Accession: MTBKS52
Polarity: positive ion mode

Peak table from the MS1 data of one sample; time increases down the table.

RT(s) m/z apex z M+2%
997 614.563 2.6e1 - -
997 699.592 1.6e1 - -
997 506.463 1.5e1 - -
998 634.630 5.7e1 - -
998 593.582 4.3e1 - -
998 630.588 3.5e1 - -
998 633.619 3.3e1 - -
998 647.625 3.3e1 - -
998 538.534 4.2e1 - -
998 567.569 2.8e1 - -
998 500.528 1.3e1 - -
999 602.571 3.4e1 - -
999 112.090 2.4e1 - -
999 540.547 3.7e1 - -
999 273.171 3.2e1 - -
999 525.511 2.3e1 - -
999 526.420 1.7e1 - -
999 406.335 1.7e1 - -
1000 167.038 5.8e1 - -
1000 630.600 3.4e1 - -
1000 577.550 2.9e1 - -
1000 678.698 2.7e1 - -
1000 553.560 2.6e1 - -
1000 261.155 2.5e1 - -
1000 534.498 1.9e1 - -
1000 632.619 4.6e1 - -
1000 538.546 4.2e1 - -
1000 563.534 2.8e1 - -
1000 783.574 2.5e1 - -
1000 429.235 1.9e1 - -
1001 674.654 2.7e1 - -
1001 549.515 2.4e1 - -
1001 136.025 2.4e1 - -
1001 217.106 2.0e1 - -
1001 482.448 1.5e1 - -
1001 650.644 4.9e1 - -
1001 658.640 2.5e1 - -
1001 628.567 2.3e1 - -
1001 532.495 1.8e1 - -
1001 528.551 1.5e1 - -
1002 566.577 5.0e1 - -
1002 633.614 2.9e1 - -
1002 615.550 2.6e1 - -
1002 704.705 2.0e1 - -
1002 491.432 1.4e1 - -
1002 644.608 4.1e1 - -
1002 677.664 3.2e1 - -
1002 146.987 3.0e1 - -
1002 675.669 2.0e1 - -
1002 732.738 1.7e1 - -
1003 648.652 4.3e1 - -
1003 549.527 2.9e1 - -
1003 495.481 1.5e1 - -
1003 604.578 5.5e1 - -
1003 722.702 2.1e1 - -
1003 627.557 2.1e1 - -
1003 672.653 2.0e1 - -
1003 519.465 2.0e1 - -
1004 594.601 5.8e1 1 -
1004 582.592 4.9e1 - -
1004 392.303 4.7e1 - -
1004 102.130 3.6e1 - -
1004 273.174 3.2e1 - -
1004 559.488 1.9e1 - -
1004 581.572 3.5e1 - -
1004 575.523 2.5e1 - -
1004 586.536 2.2e1 - -
1004 714.673 1.8e1 - -
1004 422.347 1.5e1 - -
1004 170.099 1.5e1 - -
1005 576.550 4.4e1 - -
1005 605.578 3.2e1 - -
1005 626.630 3.2e1 - -
1005 663.655 2.8e1 - -
1005 649.658 2.7e1 - -
1005 572.532 2.5e1 - -
1005 512.527 2.4e1 - -
1005 574.539 2.8e1 - -
1005 668.647 2.6e1 - -
1005 561.522 2.4e1 - -
1005 226.956 1.4e1 - -
1006 550.534 4.5e1 - -
1006 619.595 3.8e1 - -
1006 630.590 3.6e1 - -
1006 605.589 3.2e1 - -
1006 644.621 3.1e1 - -
1006 575.536 3.0e1 - -
1006 629.564 2.3e1 - -
1006 489.418 2.1e1 - -
1006 566.568 6.0e1 - -
1006 593.582 4.8e1 - -
1006 590.563 4.3e1 - -
1006 567.571 3.7e1 - -
1006 579.567 3.5e1 - -
1006 672.642 3.5e1 - -
1006 601.545 2.9e1 - -
1006 617.582 2.4e1 - -
1006 613.553 2.2e1 - -
1007 592.588 6.2e1 - -
1007 607.595 4.8e1 - -
1007 338.347 3.5e1 - -
1007 577.540 3.4e1 - -
1007 563.529 2.8e1 - -
1007 712.658 2.3e1 - -
1007 647.637 2.2e1 - -
1007 102.077 1.7e1 - -
1007 642.597 3.0e1 - -
1007 507.467 1.9e1 - -
1007 215.129 1.4e1 - -
1008 582.600 4.6e1 1 -
1008 538.173 3.4e1 - -
1008 149.023 3.0e1 - -
1008 674.661 2.9e1 - -
1008 606.597 6.6e1 - -
1008 540.550 3.4e1 - -
1008 111.022 2.1e1 - -
1008 512.516 1.8e1 - -
1008 556.586 1.6e1 - -
1008 506.469 1.4e1 - -
1008 487.389 1.2e1 - -
1009 609.617 3.5e1 - -
1009 524.527 3.5e1 - -
1009 560.521 2.2e1 - -
1009 599.535 2.2e1 - -
1009 541.126 1.7e1 - -
1009 517.447 1.3e1 - -
1009 650.660 4.7e1 - -
1009 652.676 3.7e1 - -
1009 644.620 3.2e1 - -
1009 619.605 2.8e1 - -
1009 645.598 2.6e1 - -
1009 557.488 1.9e1 - -
1010 636.649 4.6e1 - -
1010 596.607 4.2e1 - -
1010 662.659 4.1e1 - -
1010 595.592 3.4e1 - -
1010 522.510 2.8e1 - -
1010 668.617 2.4e1 - -
1010 730.728 2.1e1 - -
1010 573.497 1.8e1 - -
1010 105.957 1.4e1 - -
1010 610.621 4.1e1 - -
1010 538.535 4.1e1 - -
1010 273.171 3.2e1 - -
1010 505.456 1.8e1 - -
1011 550.524 3.8e1 - -
1011 537.172 2.9e1 - -
1011 670.617 3.0e1 - -
1011 103.961 2.4e1 - -
1011 597.490 1.6e1 - -
1011 478.418 1.2e1 - -
1012 582.592 5.8e1 - -
1012 552.553 5.1e1 - -
1012 590.570 4.7e1 - -
1012 660.638 4.4e1 - -
1012 630.601 3.9e1 - -
1012 575.534 2.7e1 - -
1012 545.480 2.5e1 - -
1012 693.691 2.3e1 - -
1012 585.507 2.0e1 - -
1012 112.093 1.9e1 - -
1012 436.346 1.6e1 - -
1012 622.623 6.2e1 - -
1012 589.544 3.9e1 - -
1012 617.573 3.8e1 - -
1012 526.543 3.3e1 - -
1012 663.644 3.3e1 - -
1012 534.497 2.9e1 - -
1012 637.660 2.8e1 - -
1012 559.500 2.8e1 - -
1012 533.479 2.4e1 - -
1012 523.504 1.8e1 - -
1012 715.673 1.5e1 - -
1013 604.578 5.1e1 - -
1013 596.617 4.8e1 - -
1013 618.591 4.7e1 - -
1013 568.578 4.1e1 - -
1013 537.517 3.2e1 - -
1013 544.474 1.7e1 - -
1013 758.746 1.3e1 - -
1013 664.669 4.7e1 - -
1013 587.533 3.5e1 - -
1013 548.520 3.2e1 - -
1013 570.484 2.2e1 - -
1013 265.973 1.6e1 - -
1014 620.608 6.3e1 - -
1014 592.580 6.0e1 - -
1014 580.573 5.6e1 - -
1014 564.551 5.1e1 - -
1014 536.529 3.7e1 - -
1014 653.618 3.1e1 - -
1014 560.528 3.0e1 - -
1014 646.626 4.9e1 - -
1014 538.542 3.9e1 - -
1014 525.521 3.0e1 - -
1014 614.557 2.8e1 - -
1014 508.480 2.8e1 - -
1014 645.616 2.7e1 - -
1014 549.509 2.6e1 - -
1014 570.595 2.2e1 - -
1014 521.474 1.8e1 - -
1015 634.630 5.5e1 - -
1015 581.585 3.9e1 - -
1015 690.686 3.2e1 - -
1015 656.607 3.1e1 - -
1015 586.525 2.8e1 - -
1015 600.540 2.2e1 - -
1015 713.678 1.5e1 - -
1015 636.636 5.5e1 - -
1015 588.549 3.7e1 - -
1015 704.692 3.0e1 1 -
1015 572.517 2.0e1 - -
1015 681.583 1.7e1 - -
1015 171.151 1.6e1 - -
1015 544.483 1.3e1 - -
1016 605.581 4.8e1 - -
1016 660.624 4.1e1 - -
1016 617.582 3.8e1 - -
1016 565.550 3.5e1 - -
1016 524.522 3.2e1 - -
1016 523.494 2.9e1 - -
1016 556.579 2.2e1 - -
1016 226.955 1.9e1 - -
1016 691.704 1.9e1 - -
1016 611.636 1.9e1 - -
1016 547.490 1.7e1 - -
1016 624.652 4.3e1 - -
1016 635.633 3.6e1 - -
1016 574.540 3.4e1 - -
1016 526.530 3.0e1 - -
1016 627.578 2.8e1 - -
1016 687.662 2.4e1 - -
1016 546.496 2.4e1 - -
1016 217.106 2.2e1 - -
1016 716.714 2.2e1 - -
1016 112.091 1.9e1 - -
1016 158.970 1.2e1 - -
1017 610.622 5.1e1 - -
1017 146.986 3.5e1 - -
1017 278.219 2.2e1 - -
1017 507.477 1.3e1 - -
1017 590.561 4.0e1 - -
1017 553.551 2.5e1 - -
1017 510.490 1.8e1 - -
1018 670.634 2.4e1 - -
1018 700.686 1.6e1 - -
1018 193.163 5.3e1 - -
1018 627.554 2.5e1 - -
1018 674.664 2.4e1 - -
1019 249.176 4.3e1 - -
1019 384.358 4.0e1 - -
1019 248.168 3.2e1 - -
1019 585.505 1.9e1 - -
1019 487.393 1.5e1 - -
1019 539.444 1.5e1 - -
1019 268.268 3.8e1 - -
1019 341.797 3.5e1 - -
1019 337.769 3.2e1 - -
1019 304.310 2.9e1 - -
1019 285.195 1.9e1 - -
1019 294.181 1.5e1 - -
1020 390.303 4.3e1 - -
1020 336.332 3.4e1 - -
1020 240.236 5.1e1 - -
1020 209.162 3.1e1 - -
1020 282.285 3.1e1 - -
1021 354.341 2.7e1 - -
1021 575.530 2.5e1 - -
1021 229.201 4.6e1 - -
1021 175.151 3.9e1 - -
1022 674.655 4.2e1 - -
1022 598.521 1.6e1 - -
1022 331.210 1.3e1 - -
1023 564.555 5.8e1 - -
1023 662.665 4.1e1 - -
1023 702.681 2.5e1 - -
1023 699.645 2.5e1 - -
1023 705.724 1.4e1 - -
1023 575.514 3.0e1 - -
1023 742.714 1.9e1 - -
1023 482.401 1.6e1 - -
1024 692.705 4.0e1 - -
1024 656.616 3.6e1 - -
1024 391.286 3.5e1 - -
1024 573.500 2.6e1 - -
1024 265.968 2.1e1 - -
1024 503.432 1.7e1 - -
1024 685.648 1.7e1 - -
1024 648.645 6.4e1 - -
1024 624.630 6.2e1 - -
1024 538.537 5.9e1 - -
1024 706.713 3.5e1 - -
1024 661.644 2.7e1 - -
1024 393.308 2.6e1 - -
1024 703.692 2.2e1 - -
1025 610.625 5.5e1 - -
1025 524.522 4.7e1 - -
1025 635.626 4.5e1 - -
1025 535.507 3.0e1 - -
1025 498.510 1.8e1 - -
1025 758.755 1.6e1 - -
1025 733.740 1.5e1 - -
1025 770.749 1.3e1 - -
1025 182.194 4.2e1 - -
1025 688.676 3.9e1 - -
1025 419.328 3.5e1 - -
1025 629.580 3.2e1 - -
1025 656.625 3.0e1 - -
1025 659.626 2.9e1 - -
1026 632.613 6.8e1 - -
1026 576.551 5.3e1 - -
1026 645.607 4.9e1 - -
1026 603.558 4.5e1 - -
1026 540.558 4.2e1 - -
1026 704.694 3.8e1 - -
1026 700.678 3.6e1 1 -
1026 549.512 3.4e1 - -
1026 692.682 5.2e1 - -
1026 612.582 4.4e1 - -
1026 563.530 4.0e1 - -
1026 643.589 3.6e1 - -
1026 546.506 3.4e1 - -
1026 547.501 3.0e1 - -
1026 585.517 3.0e1 - -
1026 556.583 2.2e1 - -
1026 478.438 1.4e1 - -
1026 554.443 1.3e1 - -
1027 621.610 5.6e1 - -
1027 607.597 5.5e1 - -
1027 102.129 5.4e1 - -
1027 579.566 4.6e1 - -
1027 577.549 4.0e1 - -
1027 510.509 3.0e1 - -
1027 215.125 1.4e1 - -
1027 690.680 5.3e1 - -
1027 536.526 4.4e1 - -
1027 675.648 3.7e1 - -
1027 560.516 3.6e1 - -
1027 539.532 3.5e1 - -
1027 665.666 3.2e1 - -
1027 679.680 2.8e1 - -
1027 136.027 2.2e1 - -
1028 550.533 5.6e1 - -
1028 591.557 4.4e1 - -
1028 637.651 3.8e1 - -
1028 737.556 3.0e1 - -
1028 533.484 2.7e1 - -
1028 527.420 1.5e1 - -
1028 616.586 5.9e1 - -
1028 766.570 4.5e1 - -
1028 522.502 3.8e1 - -
1028 589.546 3.8e1 - -
1028 273.173 3.7e1 - -
1028 714.691 3.5e1 - -
1028 545.480 2.5e1 - -
1028 506.478 2.5e1 - -
1028 482.487 1.8e1 - -
1028 489.414 1.4e1 - -
1029 636.634 6.4e1 - -
1029 542.563 2.5e1 - -
1029 671.628 2.2e1 - -
1029 526.537 4.3e1 - -
1029 651.664 4.1e1 - -
1029 601.542 3.8e1 - -
1029 670.634 3.4e1 - -
1029 520.490 3.3e1 - -
1029 147.934 1.3e1 - -
1030 582.589 6.8e1 1 -
1030 591.570 5.9e1 - -
1030 631.587 4.8e1 - -
1030 548.521 4.6e1 - -
1030 226.958 4.3e1 - -
1030 574.531 4.2e1 - -
1030 629.578 3.7e1 - -
1030 586.533 3.6e1 - -
1030 508.490 3.2e1 - -
1030 521.485 3.0e1 - -
1030 523.503 2.9e1 - -
1030 498.506 2.6e1 - -
1030 494.470 2.3e1 - -
1030 529.438 2.3e1 - -
1030 699.684 1.9e1 - -
1030 170.105 1.3e1 - -
1030 522.507 3.6e1 - -
1030 441.311 3.2e1 - -
1030 716.713 2.8e1 - -
1030 701.680 2.6e1 - -
1030 215.131 2.0e1 - -
1031 588.550 5.0e1 - -
1031 609.617 4.6e1 - -
1031 577.561 3.9e1 - -
1031 487.382 3.5e1 - -
1031 112.090 3.2e1 - -
1031 443.330 3.1e1 - -
1031 535.500 3.1e1 - -
1031 532.477 3.0e1 - -
1031 527.544 2.0e1 - -
1032 593.572 5.8e1 - -
1032 621.619 5.4e1 - -
1032 600.551 3.5e1 - -
